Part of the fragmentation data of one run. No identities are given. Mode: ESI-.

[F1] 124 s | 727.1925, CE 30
175.025,100.0

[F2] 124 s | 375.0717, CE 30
177.018,100.0

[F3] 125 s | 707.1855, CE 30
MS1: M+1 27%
173.049,25.6
191.056,74.7
660.231,12.9
707.187,100.0

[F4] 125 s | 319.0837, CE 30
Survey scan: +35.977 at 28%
125.023,100.0

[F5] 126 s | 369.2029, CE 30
109.030,3.2
127.039,2.7
129.018,4.0
207.051,100.0
207.136,2.8

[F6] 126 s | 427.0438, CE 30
201.016,100.0
391.069,85.5

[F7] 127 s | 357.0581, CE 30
137.025,100.0

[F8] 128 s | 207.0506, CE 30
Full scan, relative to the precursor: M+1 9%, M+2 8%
109.029,100.0

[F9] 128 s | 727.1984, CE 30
171.027,38.7
175.025,87.6
199.026,100.0
504.385,38.7

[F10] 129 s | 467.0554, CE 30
176.284,26.3
207.051,100.0

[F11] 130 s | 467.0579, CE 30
207.051,100.0

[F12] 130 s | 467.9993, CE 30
419.379,100.0

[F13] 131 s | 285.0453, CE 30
119.050,100.0

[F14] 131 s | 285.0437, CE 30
119.050,100.0

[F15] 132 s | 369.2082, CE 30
109.029,4.4
127.040,3.7
129.019,4.4
207.051,100.0

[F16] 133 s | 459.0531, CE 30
179.035,73.2
391.064,100.0

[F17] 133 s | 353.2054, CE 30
111.046,4.2
134.040,3.6
135.045,100.0
137.023,12.1
161.024,3.2
173.046,57.7
179.036,26.5
191.056,54.5

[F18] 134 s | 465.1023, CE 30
180.003,41.4
199.993,36.8
244.577,39.5
285.039,100.0

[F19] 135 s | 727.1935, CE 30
175.026,100.0
496.386,86.1
540.086,36.7

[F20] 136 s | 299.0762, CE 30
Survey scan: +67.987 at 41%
137.025,100.0
200.026,22.6

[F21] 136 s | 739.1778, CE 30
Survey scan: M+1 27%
207.051,100.0

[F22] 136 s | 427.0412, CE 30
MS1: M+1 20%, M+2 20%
201.017,80.6
207.052,72.0
391.065,100.0

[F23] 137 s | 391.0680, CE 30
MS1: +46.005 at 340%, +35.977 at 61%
179.035,100.0

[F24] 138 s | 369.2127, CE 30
109.029,3.9
127.040,3.2
129.019,5.9
135.046,3.3
189.040,2.3
207.051,100.0
207.132,2.8

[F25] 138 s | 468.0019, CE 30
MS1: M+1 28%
135.028,37.0
171.888,22.1
234.970,100.0

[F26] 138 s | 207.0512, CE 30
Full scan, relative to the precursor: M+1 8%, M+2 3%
108.022,100.0

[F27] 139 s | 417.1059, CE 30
152.012,100.0

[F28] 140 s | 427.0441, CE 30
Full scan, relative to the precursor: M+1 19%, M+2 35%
207.051,96.3
391.063,100.0

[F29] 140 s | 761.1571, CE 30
127.541,9.6
391.066,100.0

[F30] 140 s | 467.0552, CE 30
207.051,100.0

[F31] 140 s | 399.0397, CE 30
153.020,100.0
384.346,18.2

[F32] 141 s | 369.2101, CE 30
109.029,5.0
127.040,3.1
129.019,5.4
135.044,2.1
207.051,100.0

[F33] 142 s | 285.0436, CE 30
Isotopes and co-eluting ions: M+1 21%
103.218,6.6
119.050,100.0

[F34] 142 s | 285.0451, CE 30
119.050,100.0
120.997,30.8
152.012,17.2
193.252,11.4
208.464,7.6
219.731,7.4

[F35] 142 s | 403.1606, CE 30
371.245,100.0

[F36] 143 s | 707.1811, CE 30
191.054,85.6
707.189,100.0

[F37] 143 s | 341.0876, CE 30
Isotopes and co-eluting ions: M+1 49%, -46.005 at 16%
135.046,100.0

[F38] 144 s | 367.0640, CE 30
137.023,100.0
167.036,78.9

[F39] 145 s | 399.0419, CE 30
135.042,62.7
153.020,100.0

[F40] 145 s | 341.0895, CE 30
135.045,100.0

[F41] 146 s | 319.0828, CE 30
165.018,100.0

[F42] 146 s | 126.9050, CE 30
126.906,100.0

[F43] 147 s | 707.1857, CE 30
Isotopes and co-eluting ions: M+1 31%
191.056,33.1
707.180,100.0

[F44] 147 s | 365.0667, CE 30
167.034,100.0
168.470,74.7

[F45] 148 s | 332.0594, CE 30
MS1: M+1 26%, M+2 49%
123.697,100.0

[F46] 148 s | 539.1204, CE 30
341.082,65.4
383.101,100.0

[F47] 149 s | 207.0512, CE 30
108.022,100.0

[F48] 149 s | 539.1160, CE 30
160.105,13.7
183.875,15.5
251.054,26.8
281.066,28.8
383.098,100.0

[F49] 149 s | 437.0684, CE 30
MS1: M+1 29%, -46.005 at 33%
201.017,41.7
391.066,100.0

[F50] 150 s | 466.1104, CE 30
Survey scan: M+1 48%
125.025,100.0
270.586,45.3

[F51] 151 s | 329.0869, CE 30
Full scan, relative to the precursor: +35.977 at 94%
123.047,66.0
167.033,100.0

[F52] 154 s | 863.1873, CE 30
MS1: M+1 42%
411.073,100.0

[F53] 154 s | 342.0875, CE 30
134.047,100.0

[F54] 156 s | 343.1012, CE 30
137.060,100.0
181.050,97.7
185.295,34.3

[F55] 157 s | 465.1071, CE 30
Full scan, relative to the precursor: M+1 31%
125.022,52.3
179.000,48.1
181.011,61.2
285.040,100.0
321.937,22.9

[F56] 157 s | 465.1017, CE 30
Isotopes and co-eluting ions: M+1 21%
285.041,100.0

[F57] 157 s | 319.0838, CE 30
125.024,100.0

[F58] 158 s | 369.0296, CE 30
161.056,6.0
207.050,100.0

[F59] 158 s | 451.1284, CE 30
154.023,23.9
289.071,100.0

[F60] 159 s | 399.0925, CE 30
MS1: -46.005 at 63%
245.332,100.0

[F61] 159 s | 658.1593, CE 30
191.056,100.0
385.060,93.3

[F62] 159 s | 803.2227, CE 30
641.175,100.0

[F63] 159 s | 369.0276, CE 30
109.028,24.4
127.040,25.7
207.052,100.0
355.842,11.7

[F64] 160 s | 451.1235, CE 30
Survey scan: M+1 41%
289.072,100.0

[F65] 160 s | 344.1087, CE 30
182.053,100.0

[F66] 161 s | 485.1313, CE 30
417.103,100.0

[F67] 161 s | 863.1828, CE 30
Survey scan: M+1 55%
220.123,41.9
289.076,100.0
325.264,42.6

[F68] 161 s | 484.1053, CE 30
167.016,100.0

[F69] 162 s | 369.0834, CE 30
207.051,100.0

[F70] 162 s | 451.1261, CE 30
139.284,59.3
163.463,56.4
193.409,60.7
227.074,100.0
306.630,70.0

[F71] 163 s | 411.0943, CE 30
181.049,34.5
203.032,100.0
252.563,8.5
316.205,10.3

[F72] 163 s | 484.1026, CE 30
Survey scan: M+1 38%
167.018,100.0

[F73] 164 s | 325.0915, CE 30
145.030,100.0

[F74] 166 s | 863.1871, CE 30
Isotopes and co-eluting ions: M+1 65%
289.069,96.3
411.070,100.0

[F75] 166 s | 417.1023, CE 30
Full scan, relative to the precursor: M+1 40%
152.010,100.0
417.102,55.4

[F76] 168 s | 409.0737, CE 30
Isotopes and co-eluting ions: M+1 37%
179.032,58.3
201.015,100.0

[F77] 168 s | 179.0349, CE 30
134.037,100.0

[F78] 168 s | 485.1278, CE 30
161.022,66.2
179.034,100.0
281.067,93.0

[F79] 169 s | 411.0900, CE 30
203.033,100.0
265.674,11.5

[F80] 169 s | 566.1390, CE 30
161.024,20.2
235.183,11.8
383.099,100.0

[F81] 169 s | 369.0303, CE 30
109.028,45.5
150.032,38.6
207.051,100.0

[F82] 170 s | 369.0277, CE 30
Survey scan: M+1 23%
207.052,100.0
245.085,55.4

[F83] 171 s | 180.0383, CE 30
135.042,100.0
136.048,43.6

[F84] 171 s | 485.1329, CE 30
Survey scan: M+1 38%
221.045,100.0

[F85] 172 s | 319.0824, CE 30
250.082,100.0

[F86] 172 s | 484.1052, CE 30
167.017,100.0

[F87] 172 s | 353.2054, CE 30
111.044,2.0
127.040,4.1
135.045,5.7
173.046,5.1
191.056,100.0
191.129,2.0

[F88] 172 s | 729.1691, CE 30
191.055,5.5
375.069,100.0

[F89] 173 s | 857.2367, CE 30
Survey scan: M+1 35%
191.054,41.4
231.265,4.9
341.090,22.4
353.089,42.5
383.098,100.0

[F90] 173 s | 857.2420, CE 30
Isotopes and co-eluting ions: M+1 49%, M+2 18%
191.056,54.5
341.089,35.3
353.089,58.3
383.099,100.0
485.129,20.1

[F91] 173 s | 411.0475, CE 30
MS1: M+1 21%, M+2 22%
161.026,44.8
179.036,83.5
191.057,100.0
201.017,63.5
203.035,65.0
375.070,71.7

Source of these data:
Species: Ipomoea batatas
Instrument: Shimadzu LCMS-9030
Study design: Leaf metabolite profiles of four sweet potato cultivars grown in a randomized block trial in South Africa were compared by untargeted LC-MS. The aim was to find biochemical differences between cultivars.
Material: leaves
Extract: 80% methanol
Method: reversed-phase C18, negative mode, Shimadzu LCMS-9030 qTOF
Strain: Bellevue
Data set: Metabolomic profiles of sweet potato (Ipomoea batatas) cultivars: Insights into biochemical differences
Accession: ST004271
